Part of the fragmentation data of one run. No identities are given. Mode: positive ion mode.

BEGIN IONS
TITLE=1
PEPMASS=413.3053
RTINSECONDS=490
247.129 100
245.143 93
207.101 87
286.196 71
270.016 58
221.142 55
179.115 51
327.190 50
371.250 47
347.190 46
304.201 45
177.025 44
169.958 42
109.066 41
97.079 40
213.121 40
315.015 40
238.157 38
285.193 38
385.704 38
396.148 38
147.115 37
235.132 37
386.306 37
411.098 36
265.178 35
311.840 35
318.177 35
END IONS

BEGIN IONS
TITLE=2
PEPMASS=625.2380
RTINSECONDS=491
623.241 100
465.224 41
521.259 34
565.242 33
623.368 25
523.226 22
493.244 22
623.451 22
220.932 21
356.899 20
566.251 19
609.304 19
538.255 19
494.255 19
288.921 18
334.066 17
218.119 17
451.325 17
538.296 17
521.341 17
571.938 17
265.109 16
265.972 16
329.657 16
339.193 16
621.877 16
460.206 16
593.369 16
END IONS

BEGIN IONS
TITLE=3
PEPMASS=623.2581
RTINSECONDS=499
550.259 100
560.239 92
559.228 88
605.270 71
531.236 63
503.242 60
551.264 59
515.246 56
549.245 54
606.271 53
532.239 50
577.242 47
476.216 42
552.274 41
475.225 39
607.269 36
533.249 35
422.235 34
505.254 34
504.242 34
513.227 34
486.227 32
578.243 32
477.230 30
620.493 30
478.268 28
542.215 27
521.204 25
END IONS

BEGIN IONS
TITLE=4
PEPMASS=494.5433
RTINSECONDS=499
288.920 100
144.072 80
171.099 80
157.099 72
226.958 62
286.902 62
113.128 58
289.139 58
313.170 58
453.193 57
100.967 55
140.066 55
350.868 55
492.173 55
336.198 54
451.275 54
278.181 53
238.080 51
451.225 51
452.841 51
290.928 49
195.120 47
END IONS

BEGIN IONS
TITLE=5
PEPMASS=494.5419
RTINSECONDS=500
288.919 100
109.102 98
277.830 93
294.098 90
281.110 88
457.691 88
383.187 87
478.423 87
230.984 77
397.234 75
459.294 75
324.668 73
468.795 73
479.504 72
487.267 70
226.949 68
242.284 68
441.165 68
451.369 67
398.259 65
449.207 65
479.277 65
141.994 62
215.085 62
286.114 62
394.301 62
455.321 55
END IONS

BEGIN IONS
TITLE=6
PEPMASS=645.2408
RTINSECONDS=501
581.220 100
573.249 98
643.353 76
523.184 74
641.291 72
642.899 72
582.213 67
430.904 65
533.250 64
445.288 55
537.208 55
642.939 54
312.160 53
386.248 53
515.243 51
555.241 51
515.284 49
553.217 49
560.262 49
435.257 48
444.906 48
537.295 48
557.285 48
282.918 47
319.229 47
435.224 47
545.243 47
188.071 46
END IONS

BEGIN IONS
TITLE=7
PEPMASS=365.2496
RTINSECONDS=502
263.163 100
222.157 33
264.167 23
347.254 21
291.196 21
226.953 18
286.314 16
158.960 15
250.186 13
149.094 13
348.260 12
123.038 12
363.160 11
237.144 10
292.197 10
193.123 8
265.163 7
235.133 7
299.199 7
321.119 7
223.159 7
251.161 6
295.105 6
137.060 6
262.154 6
147.120 6
181.086 6
311.787 5
END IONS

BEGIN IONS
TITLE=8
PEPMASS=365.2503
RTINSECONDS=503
263.161 100
264.162 19
226.949 18
193.120 15
222.155 13
262.157 10
347.253 10
149.094 9
363.160 9
158.965 8
348.255 7
130.084 7
251.163 7
235.129 6
277.182 6
110.039 6
223.162 6
148.086 6
237.146 5
279.204 5
219.096 5
265.165 5
291.191 5
153.123 5
190.131 5
238.153 5
123.045 5
252.166 5
END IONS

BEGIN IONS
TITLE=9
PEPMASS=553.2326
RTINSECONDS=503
551.351 100
288.927 64
420.191 61
107.084 59
540.593 55
163.070 54
551.457 48
419.181 47
285.118 46
550.901 46
551.256 46
469.173 45
377.291 44
423.297 43
517.494 43
362.031 40
442.816 40
332.950 39
427.196 39
550.528 38
138.883 37
505.319 29
550.631 29
END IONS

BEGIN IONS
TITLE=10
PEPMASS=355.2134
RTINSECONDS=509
325.207 100
288.916 85
323.707 74
334.710 70
253.217 67
295.177 66
328.264 63
338.255 61
153.128 60
204.147 60
220.934 60
297.174 60
127.095 59
313.279 59
353.265 59
124.035 55
248.805 55
166.085 54
267.988 54
295.275 54
331.293 53
353.202 53
260.200 52
297.290 52
155.137 51
187.901 51
213.156 51
237.178 51
END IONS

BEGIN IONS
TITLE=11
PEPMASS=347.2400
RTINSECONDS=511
142.959 100
344.806 100
345.226 98
278.892 96
299.233 96
300.228 96
126.990 94
193.160 92
276.749 92
282.038 87
189.167 85
199.153 83
241.201 83
187.138 81
333.328 81
178.110 79
233.118 79
142.094 75
217.088 75
288.915 75
290.711 73
240.845 69
345.166 69
169.159 67
307.197 67
345.101 67
END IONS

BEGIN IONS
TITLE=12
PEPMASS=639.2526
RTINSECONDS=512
538.258 100
637.267 68
503.240 64
451.212 58
539.269 41
492.212 41
465.228 41
565.247 41
547.230 40
509.208 38
581.231 37
566.246 35
504.236 29
537.246 29
522.263 29
452.228 28
453.222 26
466.239 26
502.225 25
567.278 25
493.260 24
521.252 23
523.212 23
143.168 22
283.203 22
523.254 22
339.285 21
596.308 21
END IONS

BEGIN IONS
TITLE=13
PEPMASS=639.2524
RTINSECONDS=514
637.259 100
538.253 58
493.252 40
565.241 37
521.246 34
637.297 32
566.260 30
492.219 30
465.226 30
451.210 28
581.259 26
494.256 25
622.270 24
495.264 22
618.293 20
547.237 20
339.112 19
522.260 19
354.279 19
337.022 19
636.901 19
449.276 18
547.226 17
466.237 17
476.208 17
504.256 17
527.252 17
525.180 16
END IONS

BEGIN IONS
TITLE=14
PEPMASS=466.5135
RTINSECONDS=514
242.281 100
233.833 74
463.276 72
464.271 64
283.179 63
391.747 63
355.227 62
397.293 60
124.018 59
299.201 59
238.107 56
394.319 56
463.778 56
327.939 53
342.717 53
463.304 53
357.147 51
432.159 50
379.126 47
394.180 47
137.127 46
243.276 45
338.149 45
343.082 45
398.925 45
END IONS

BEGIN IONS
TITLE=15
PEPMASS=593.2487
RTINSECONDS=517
533.254 100
534.254 34
522.297 31
176.790 30
414.375 30
562.355 30
461.223 29
590.389 28
527.294 28
226.230 27
424.930 27
433.283 27
537.272 27
529.408 26
575.491 26
422.897 25
566.445 25
590.886 25
383.398 24
519.224 24
209.068 24
413.362 24
136.039 23
448.250 23
525.299 23
548.830 23
187.076 23
212.149 23
END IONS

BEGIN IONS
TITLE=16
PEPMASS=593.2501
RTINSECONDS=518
505.231 100
590.432 99
561.282 93
533.254 89
534.266 88
461.232 65
226.949 62
565.256 59
506.226 55
591.385 52
563.310 50
511.761 50
232.132 49
590.293 49
534.084 48
340.147 47
557.320 47
413.370 46
347.079 44
480.912 44
535.256 43
186.089 42
223.091 42
281.938 42
340.198 42
408.825 42
534.221 42
433.232 41
END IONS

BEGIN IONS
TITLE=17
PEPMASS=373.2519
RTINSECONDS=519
371.157 100
355.285 97
136.964 85
371.219 81
315.205 67
238.814 59
333.154 57
162.798 56
370.380 55
371.289 55
157.059 53
229.173 52
354.370 49
307.001 48
315.877 48
371.258 48
305.911 47
END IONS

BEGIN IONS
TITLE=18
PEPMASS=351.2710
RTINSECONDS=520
349.182 100
333.274 12
321.105 9
209.182 9
159.091 9
315.350 8
213.188 8
295.296 8
320.204 8
331.220 8
327.190 8
133.104 7
331.287 7
221.172 7
334.267 7
213.889 7
331.318 7
252.976 7
313.303 7
149.128 7
239.100 7
227.222 7
349.264 7
185.037 6
185.150 6
295.269 6
315.187 6
338.922 6
END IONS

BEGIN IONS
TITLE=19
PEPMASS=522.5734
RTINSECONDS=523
520.585 100
309.728 92
325.777 90
492.310 90
249.173 88
517.996 88
519.848 85
495.774 84
466.526 82
415.251 79
243.128 75
317.117 75
483.215 75
349.237 74
376.195 74
454.444 74
196.059 72
465.401 72
214.166 70
320.865 70
371.255 70
446.376 70
133.976 69
226.955 69
387.951 67
425.151 67
435.365 67
474.951 67
END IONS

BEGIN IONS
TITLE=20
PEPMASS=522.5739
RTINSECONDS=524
520.397 100
264.066 76
231.117 67
451.338 67
387.131 66
242.277 61
268.017 61
448.745 61
295.193 59
173.077 57
141.122 54
445.357 54
223.094 53
361.028 53
469.892 52
477.286 52
310.151 51
384.199 51
268.279 48
271.299 48
212.088 46
456.188 46
485.357 46
520.575 38
270.317 37
END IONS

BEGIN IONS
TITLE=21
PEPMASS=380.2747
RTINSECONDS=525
295.190 100
301.214 76
296.194 38
151.095 36
167.105 36
297.214 36
331.218 35
315.102 35
362.303 34
144.100 32
166.999 32
313.198 32
335.201 32
341.193 32
361.137 32
233.115 32
236.060 32
311.252 32
377.240 32
295.806 31
335.351 31
110.096 29
123.117 29
220.015 29
302.217 29
195.111 29
207.109 28
315.862 27
END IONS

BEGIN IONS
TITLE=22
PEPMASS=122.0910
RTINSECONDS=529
107.072 100
106.065 88
103.956 87
117.920 38
63.034 37
91.051 32
90.909 31
94.065 29
END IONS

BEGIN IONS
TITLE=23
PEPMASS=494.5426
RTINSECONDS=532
288.922 100
270.314 67
242.283 63
492.549 55
270.280 52
475.281 45
158.971 44
358.736 43
149.130 40
468.405 40
427.282 40
491.355 40
227.194 38
483.743 38
492.803 38
295.176 37
396.159 36
226.160 35
226.951 35
450.366 35
148.070 34
98.992 34
389.708 34
492.302 34
287.789 33
408.909 33
441.209 33
184.953 31
END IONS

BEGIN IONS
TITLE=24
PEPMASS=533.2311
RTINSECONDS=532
474.236 100
434.208 87
505.250 85
530.380 79
531.363 78
459.218 77
447.212 74
462.266 68
515.242 66
506.250 64
448.223 63
485.180 60
503.236 58
144.086 54
435.405 54
528.097 54
490.272 53
445.193 51
507.275 51
358.118 50
364.295 50
475.229 50
398.190 48
246.047 47
339.207 46
500.225 46
383.822 45
392.779 45
END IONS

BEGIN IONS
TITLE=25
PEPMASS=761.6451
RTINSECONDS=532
335.291 100
336.294 25
450.371 16
534.290 12
529.278 11
758.617 11
202.053 11
445.303 10
172.110 10
466.551 10
283.085 10
449.387 10
223.159 9
315.240 9
351.277 9
408.853 9
337.292 9
188.087 9
212.076 9
588.028 9
290.921 8
424.903 8
465.120 8
508.097 8
626.829 8
150.136 8
333.268 8
352.278 8
END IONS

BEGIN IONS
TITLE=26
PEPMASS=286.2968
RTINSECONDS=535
284.295 100
268.294 10
121.096 7
248.249 7
142.129 7
155.145 7
116.108 7
162.907 7
266.264 7
270.159 6
130.122 6
143.104 6
217.890 6
219.225 6
265.246 6
267.155 5
273.181 5
END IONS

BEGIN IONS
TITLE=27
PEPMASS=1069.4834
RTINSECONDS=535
535.269 100
536.272 60
533.253 31
534.255 16
537.275 10
END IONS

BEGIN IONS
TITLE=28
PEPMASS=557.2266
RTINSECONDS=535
469.212 100
520.324 93
263.136 82
187.975 80
554.368 80
555.256 77
498.129 75
539.219 75
450.159 73
227.182 72
542.400 72
137.136 70
554.247 70
555.306 70
257.057 68
269.251 68
273.197 68
515.224 68
158.014 67
283.246 67
485.247 67
457.192 63
346.171 62
455.228 62
529.251 62
473.252 58
483.192 58
END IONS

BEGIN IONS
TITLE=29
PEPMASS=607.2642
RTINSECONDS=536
533.249 100
535.268 95
327.221 43
534.252 42
491.231 30
536.271 28
506.234 21
507.230 19
550.262 17
447.211 17
505.219 17
434.192 16
462.225 16
460.225 15
461.242 15
506.274 12
433.202 12
490.272 12
520.250 12
448.260 12
605.476 11
507.271 11
519.227 11
448.224 10
500.547 10
178.968 10
532.436 10
328.231 10
END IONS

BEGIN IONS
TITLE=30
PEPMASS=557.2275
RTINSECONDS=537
397.177 100
328.241 98
422.997 98
483.201 86
555.398 84
299.231 79
149.137 77
206.139 77
227.263 77
416.705 77
220.928 75
231.171 74
283.279 74
303.096 74
379.222 74
336.978 72
378.157 72
459.680 72
290.154 68
221.189 67
551.255 67
554.259 65
555.351 65
266.173 63
444.845 63
551.334 63
472.999 61
477.259 61
END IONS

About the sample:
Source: Cyanobacteria
Mass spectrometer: maXis
Preparation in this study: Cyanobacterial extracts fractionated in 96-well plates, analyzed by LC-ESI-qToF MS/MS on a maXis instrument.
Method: LC-ESI-qToF MS/MS, maXis
Data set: Cyanobacteria
